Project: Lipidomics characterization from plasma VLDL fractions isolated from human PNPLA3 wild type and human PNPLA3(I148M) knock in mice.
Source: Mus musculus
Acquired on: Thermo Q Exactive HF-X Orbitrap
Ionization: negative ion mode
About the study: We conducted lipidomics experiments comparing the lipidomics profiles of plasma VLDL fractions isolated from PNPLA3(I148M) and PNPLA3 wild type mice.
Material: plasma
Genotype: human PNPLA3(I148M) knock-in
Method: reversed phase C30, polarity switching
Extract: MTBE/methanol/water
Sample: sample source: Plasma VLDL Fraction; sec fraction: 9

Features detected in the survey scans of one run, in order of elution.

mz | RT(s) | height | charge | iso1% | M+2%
508.8939 | 139 | 5.1e4 | - | - | -
359.9028 | 139 | 4.9e4 | - | - | -
247.7943 | 139 | 4.7e4 | - | - | -
346.9968 | 140 | 6.5e4 | - | - | -
331.9731 | 140 | 6.5e4 | - | - | -
514.8940 | 140 | 5.6e4 | - | - | -
294.9542 | 140 | 5.2e4 | - | - | -
486.9522 | 142 | 4.5e4 | - | - | -
456.7973 | 143 | 4.5e4 | - | - | -
249.0056 | 144 | 1.7e5 | - | - | -
248.9495 | 144 | 1.6e5 | - | - | -
326.1879 | 144 | 1.6e5 | - | - | -
610.8429 | 144 | 5.4e4 | - | - | -
248.9452 | 145 | 1.5e5 | - | - | -
357.9045 | 145 | 1.2e5 | - | - | -
552.9428 | 145 | 6.4e4 | - | - | -
229.0080 | 146 | 6.2e4 | - | - | -
390.8219 | 147 | 7.7e4 | - | - | -
492.8557 | 147 | 5.3e4 | - | - | -
229.0378 | 148 | 5.7e4 | - | - | -
236.1057 | 148 | 4.9e4 | - | - | -
294.1793 | 148 | 4.7e4 | - | - | -
247.1055 | 149 | 5.3e4 | - | - | -
245.9890 | 149 | 5.0e4 | - | - | -
239.9030 | 149 | 7.7e4 | - | - | -
312.9213 | 150 | 4.8e4 | - | - | -
376.0680 | 150 | 4.7e4 | - | - | -
485.1404 | 151 | 7.2e4 | - | - | -
208.0726 | 151 | 5.3e4 | - | - | -
235.9192 | 151 | 4.8e4 | - | - | -
249.0044 | 152 | 1.9e5 | - | - | -
285.9091 | 152 | 1.1e5 | - | - | -
214.8792 | 152 | 6.1e4 | - | - | -
356.8885 | 152 | 5.7e4 | - | - | -
343.9954 | 152 | 5.4e4 | - | - | -
249.1205 | 152 | 4.9e4 | - | - | -
522.9104 | 153 | 5.4e4 | - | - | -
242.1765 | 154 | 5.5e4 | - | - | -
380.9312 | 157 | 9.1e4 | - | - | -
272.8989 | 157 | 5.7e4 | - | - | -
